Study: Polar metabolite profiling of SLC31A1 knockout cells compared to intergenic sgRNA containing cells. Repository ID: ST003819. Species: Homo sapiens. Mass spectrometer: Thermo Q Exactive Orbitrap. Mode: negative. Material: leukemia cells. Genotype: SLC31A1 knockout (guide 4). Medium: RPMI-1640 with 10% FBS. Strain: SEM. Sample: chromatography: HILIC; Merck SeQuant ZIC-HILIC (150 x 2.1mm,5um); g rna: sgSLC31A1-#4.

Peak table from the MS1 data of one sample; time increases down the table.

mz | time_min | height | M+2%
318.980 | 1.65 | 3.4e5 | -
872.607 | 1.65 | 3.3e5 | -
750.550 | 1.67 | 9.8e5 | -
183.012 | 1.67 | 8.5e5 | -
842.562 | 1.67 | 5.2e5 | -
860.615 | 1.67 | 4.2e5 | -
716.527 | 1.67 | 3.6e5 | -
281.249 | 1.69 | 1.4e6 | -
268.983 | 1.69 | 1.0e6 | -
265.148 | 1.69 | 9.4e5 | -
849.612 | 1.69 | 8.0e5 | -
323.169 | 1.69 | 7.6e5 | -
269.248 | 1.69 | 5.6e5 | -
325.148 | 1.69 | 4.0e5 | -
108.003 | 1.69 | 2.7e5 | -
795.561 | 1.69 | 2.3e5 | -
752.561 | 1.69 | 2.3e5 | -
720.501 | 1.69 | 2.0e5 | -
94.114 | 1.70 | 2.1e6 | -
798.253 | 1.70 | 2.0e6 | 15
751.192 | 1.70 | 1.3e6 | -
309.153 | 1.70 | 1.2e6 | -
298.943 | 1.70 | 1.1e6 | -
337.013 | 1.70 | 7.9e5 | -
426.999 | 1.70 | 7.8e5 | -
871.597 | 1.70 | 5.1e5 | -
195.012 | 1.70 | 3.2e5 | -
106.995 | 1.70 | 3.1e5 | -
80.131 | 1.70 | 2.1e5 | -
382.998 | 1.72 | 1.1e6 | -
378.974 | 1.72 | 1.0e6 | -
744.558 | 1.72 | 9.9e5 | -
447.135 | 1.72 | 9.6e5 | -
456.963 | 1.72 | 9.2e5 | -
305.019 | 1.72 | 9.0e5 | -
179.017 | 1.72 | 8.1e5 | -
378.810 | 1.72 | 8.0e5 | -
94.226 | 1.72 | 7.4e5 | -
422.770 | 1.72 | 6.6e5 | -
229.017 | 1.72 | 6.0e5 | -
869.581 | 1.72 | 5.7e5 | -
257.990 | 1.72 | 5.6e5 | -
283.137 | 1.72 | 5.6e5 | -
327.164 | 1.72 | 4.5e5 | -
225.929 | 1.72 | 4.4e5 | -
205.160 | 1.72 | 3.5e5 | -
181.016 | 1.72 | 3.2e5 | -
339.163 | 1.72 | 3.0e5 | -
294.982 | 1.72 | 2.7e5 | -
420.033 | 1.74 | 1.6e6 | -
123.999 | 1.74 | 1.3e6 | -
363.978 | 1.74 | 9.2e5 | -
295.137 | 1.74 | 8.7e5 | -
122.991 | 1.74 | 6.4e5 | -
422.764 | 1.74 | 6.0e5 | -
150.014 | 1.74 | 5.9e5 | -
182.028 | 1.74 | 5.3e5 | -
289.023 | 1.74 | 5.2e5 | -
341.061 | 1.74 | 4.5e5 | -
289.980 | 1.74 | 3.4e5 | -
307.970 | 1.74 | 3.0e5 | -
81.688 | 1.74 | 2.9e5 | -
672.407 | 1.74 | 2.7e5 | -
258.976 | 1.74 | 2.5e5 | -
224.002 | 1.76 | 2.1e6 | -
168.966 | 1.76 | 1.4e6 | -
832.988 | 1.76 | 1.4e6 | -
763.566 | 1.76 | 1.2e6 | -
815.032 | 1.76 | 1.2e6 | -
391.024 | 1.76 | 1.0e6 | -
227.202 | 1.76 | 8.9e5 | -
94.753 | 1.76 | 7.9e5 | -
290.990 | 1.76 | 7.8e5 | -
528.272 | 1.76 | 7.1e5 | -
822.582 | 1.76 | 7.0e5 | -
388.061 | 1.76 | 6.3e5 | -
105.751 | 1.76 | 6.0e5 | -
426.987 | 1.76 | 6.0e5 | -
241.217 | 1.76 | 4.8e5 | -
230.994 | 1.76 | 4.7e5 | -
81.689 | 1.76 | 4.4e5 | -
305.975 | 1.76 | 4.1e5 | -
229.986 | 1.76 | 4.0e5 | -
689.156 | 1.76 | 4.0e5 | -
94.336 | 1.76 | 4.0e5 | -
288.016 | 1.76 | 3.9e5 | -
80.131 | 1.76 | 3.8e5 | -
506.977 | 1.76 | 3.6e5 | -
154.962 | 1.76 | 3.5e5 | -
279.233 | 1.76 | 3.3e5 | -
236.106 | 1.76 | 3.1e5 | -
850.616 | 1.76 | 2.8e5 | -
277.975 | 1.76 | 2.7e5 | -
124.994 | 1.76 | 2.3e5 | -
293.176 | 1.78 | 2.3e6 | -
259.984 | 1.78 | 1.8e6 | -
212.002 | 1.78 | 1.3e6 | -
248.080 | 1.78 | 1.2e6 | -
878.979 | 1.78 | 1.1e6 | -
185.969 | 1.78 | 1.0e6 | -
94.113 | 1.78 | 1.0e6 | -
299.202 | 1.78 | 8.8e5 | -
151.981 | 1.78 | 8.8e5 | -
106.041 | 1.78 | 8.6e5 | -
763.208 | 1.78 | 7.9e5 | -
309.171 | 1.78 | 7.6e5 | -
318.998 | 1.78 | 7.5e5 | -
135.986 | 1.78 | 7.5e5 | -
423.226 | 1.78 | 7.0e5 | -
794.557 | 1.78 | 5.2e5 | -
225.010 | 1.78 | 5.2e5 | -
316.011 | 1.78 | 4.9e5 | -
214.000 | 1.78 | 4.7e5 | -
486.940 | 1.78 | 4.3e5 | -
257.982 | 1.78 | 4.1e5 | -
275.013 | 1.78 | 3.4e5 | -
297.243 | 1.78 | 3.4e5 | -
321.001 | 1.78 | 3.0e5 | -
94.335 | 1.78 | 2.5e5 | -
154.981 | 1.78 | 2.0e5 | -
274.002 | 1.80 | 2.3e6 | -
164.018 | 1.80 | 4.6e5 | -
752.562 | 1.80 | 2.6e5 | -
334.002 | 1.82 | 6.3e5 | -
110.991 | 1.82 | 5.2e5 | -
522.921 | 1.82 | 5.0e5 | -
156.996 | 1.82 | 4.5e5 | -
168.989 | 1.82 | 4.1e5 | -
138.002 | 1.82 | 2.8e5 | -
393.022 | 1.84 | 1.4e6 | -
269.139 | 1.84 | 1.1e6 | -
199.170 | 1.84 | 6.8e5 | -
352.981 | 1.84 | 5.2e5 | -
313.182 | 1.84 | 4.7e5 | -
485.992 | 1.84 | 4.7e5 | -
154.996 | 1.84 | 3.7e5 | -
120.999 | 1.84 | 3.0e5 | -
241.072 | 1.84 | 3.0e5 | -
210.041 | 1.86 | 9.5e5 | -
339.254 | 1.86 | 5.7e5 | -
185.155 | 1.86 | 3.4e5 | -
152.985 | 1.86 | 3.4e5 | -
499.099 | 1.86 | 2.4e5 | -
892.576 | 1.86 | 2.3e5 | -
354.102 | 1.86 | 2.3e5 | -
171.139 | 1.88 | 1.8e6 | -
456.974 | 1.88 | 1.4e6 | 35
258.008 | 1.88 | 1.3e6 | -
349.978 | 1.88 | 9.0e5 | -
551.956 | 1.88 | 8.0e5 | -
350.985 | 1.88 | 7.7e5 | -
503.973 | 1.88 | 6.9e5 | -
332.975 | 1.88 | 4.3e5 | -
251.483 | 1.88 | 3.2e5 | -
505.970 | 1.88 | 2.7e5 | -
682.016 | 1.90 | 5.6e5 | -
301.218 | 1.90 | 3.8e5 | -
765.533 | 1.90 | 2.5e5 | -
317.212 | 1.90 | 2.4e5 | -
639.901 | 1.91 | 1.0e6 | -
209.095 | 1.91 | 5.0e5 | -
332.984 | 1.91 | 4.6e5 | -
165.041 | 1.93 | 5.1e5 | -
376.973 | 1.93 | 3.2e5 | -
768.559 | 1.93 | 2.5e5 | -
267.015 | 1.93 | 2.1e5 | -
836.551 | 1.93 | 1.8e5 | -
354.962 | 1.95 | 8.7e5 | 36
498.289 | 1.95 | 3.1e5 | -
262.064 | 1.95 | 2.1e5 | -
197.049 | 1.95 | 2.1e5 | -
373.130 | 1.97 | 1.1e6 | -
757.101 | 1.97 | 3.5e5 | -
515.991 | 1.97 | 2.6e5 | -
778.971 | 1.97 | 1.8e5 | -
212.012 | 1.99 | 1.6e6 | 33
289.102 | 1.99 | 1.5e6 | -
315.197 | 1.99 | 8.4e5 | -
329.234 | 1.99 | 2.5e5 | -
182.046 | 1.99 | 1.8e5 | -
591.944 | 2.01 | 1.3e6 | 13
279.045 | 2.01 | 1.1e6 | -
575.949 | 2.01 | 6.2e5 | 17
318.968 | 2.01 | 2.5e5 | -
167.038 | 2.01 | 2.2e5 | -
329.176 | 2.03 | 4.1e5 | -
747.041 | 2.03 | 2.8e5 | -
323.034 | 2.03 | 2.7e5 | -
303.948 | 2.03 | 2.4e5 | -
361.166 | 2.03 | 2.2e5 | -
282.021 | 2.03 | 2.1e5 | -
182.038 | 2.05 | 5.1e5 | -
344.027 | 2.05 | 1.9e5 | -
184.035 | 2.05 | 1.9e5 | -
161.036 | 2.07 | 6.7e5 | -
171.103 | 2.07 | 5.6e5 | -
239.140 | 2.07 | 2.0e5 | -
471.069 | 2.07 | 1.7e5 | -
283.192 | 2.07 | 1.7e5 | -
242.176 | 2.09 | 2.2e6 | -
